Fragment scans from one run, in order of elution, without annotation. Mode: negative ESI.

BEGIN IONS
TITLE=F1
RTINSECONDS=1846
702.2000 100
712.1000 99
722.0000 99
728.3000 99
734.7000 100
740.8000 100
757.1000 100
770.9000 100
774.5000 100
783.3000 100
787.3000 100
830.5000 99
839.4000 100
846.9000 100
881.9000 99
883.0000 100
891.9000 99
911.8000 100
END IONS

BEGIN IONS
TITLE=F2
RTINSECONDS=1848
705.9000 100
707.0000 99
709.5000 99
715.8000 100
725.7000 100
739.5000 99
749.3000 99
751.9000 99
755.6000 99
781.7000 99
798.1000 99
799.1000 100
815.3000 99
818.0000 100
844.1000 100
850.5000 100
870.3000 100
880.3000 99
END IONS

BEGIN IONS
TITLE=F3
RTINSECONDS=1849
724.7000 99
737.1000 99
753.5000 100
761.0000 99
770.7000 99
777.2000 99
779.6000 99
783.3000 99
784.2000 99
786.9000 99
797.0000 99
809.5000 99
813.3000 99
815.8000 99
825.7000 99
901.5000 99
905.3000 100
907.8000 99
END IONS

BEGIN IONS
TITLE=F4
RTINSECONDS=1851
708.9000 99
739.0000 99
752.3000 100
755.0000 100
758.8000 99
764.8000 99
768.5000 100
774.8000 99
781.0000 99
782.1000 100
791.0000 99
801.9000 99
814.7000 99
850.7000 100
856.9000 100
874.1000 99
886.8000 100
912.8000 100
END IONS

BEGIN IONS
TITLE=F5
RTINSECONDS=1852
707.8000 63
710.4000 63
756.3000 63
757.4000 63
761.6000 100
776.2000 64
779.9000 63
792.4000 64
812.2000 63
818.6000 63
826.0000 63
829.7000 63
832.4000 63
838.5000 63
858.3000 63
875.7000 63
884.5000 63
885.6000 63
END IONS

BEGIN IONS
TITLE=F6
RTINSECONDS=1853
708.9000 99
715.1000 99
722.4000 99
745.2000 100
751.3000 99
768.6000 100
784.9000 99
823.5000 99
829.9000 99
839.9000 99
849.9000 100
857.3000 100
866.0000 99
870.2000 99
885.9000 100
896.0000 100
902.2000 100
913.3000 99
END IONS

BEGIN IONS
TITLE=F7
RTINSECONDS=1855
709.8000 98
717.3000 98
719.7000 98
736.1000 98
755.9000 98
773.3000 98
779.6000 98
782.3000 98
802.3000 98
822.1000 98
825.7000 98
858.3000 98
861.9000 98
864.4000 99
881.1000 100
891.6000 98
898.1000 98
906.9000 98
END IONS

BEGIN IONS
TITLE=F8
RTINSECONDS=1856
722.0000 96
750.8000 96
751.8000 96
760.7000 96
777.0000 96
778.0000 96
793.1000 97
803.1000 96
830.4000 96
849.2000 96
850.5000 100
863.1000 96
885.5000 96
895.4000 96
899.2000 96
902.7000 96
905.2000 96
911.6000 96
END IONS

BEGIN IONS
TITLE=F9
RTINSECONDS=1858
729.1000 96
732.8000 95
739.1000 95
745.4000 96
781.6000 95
796.6000 95
799.0000 95
801.4000 96
819.1000 100
831.5000 95
838.7000 95
855.0000 95
863.8000 95
865.0000 95
873.8000 96
877.5000 95
890.0000 95
909.9000 95
END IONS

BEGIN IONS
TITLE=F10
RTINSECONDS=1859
700.9000 99
704.6000 99
720.7000 99
724.6000 99
726.9000 99
776.5000 99
786.5000 99
803.8000 99
813.7000 99
822.5000 99
829.0000 99
839.9000 99
842.3000 100
852.7000 99
858.8000 99
872.5000 100
912.2000 99
914.7000 99
END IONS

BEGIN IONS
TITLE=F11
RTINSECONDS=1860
706.1000 69
712.2000 70
728.5000 69
732.2000 69
754.8000 69
768.2000 70
775.7000 69
780.4000 73
784.5000 69
800.7000 69
814.3000 70
850.4000 70
856.7000 70
876.5000 69
877.6000 69
888.3000 100
893.8000 70
910.2000 69
END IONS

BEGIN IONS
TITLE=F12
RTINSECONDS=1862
714.8000 99
723.6000 100
727.3000 99
731.0000 100
733.5000 100
757.1000 100
769.7000 100
785.8000 99
795.8000 99
815.7000 100
819.4000 99
861.6000 100
879.1000 99
891.8000 99
897.8000 99
904.1000 99
914.0000 99
915.1000 100
END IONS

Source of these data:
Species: Homo sapiens
Study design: Human mammary epithelial stem-like cells were transfected to overexpress G6PD in the cytosol or on the peroxisomal membrane. Lipidomic profiles were compared to test whether peroxisomal membrane G6PD supports ether lipid synthesis.
Material: mammary epithelial stem-like cells
Method: NL87 scan
Strain: hMEC FL2
Data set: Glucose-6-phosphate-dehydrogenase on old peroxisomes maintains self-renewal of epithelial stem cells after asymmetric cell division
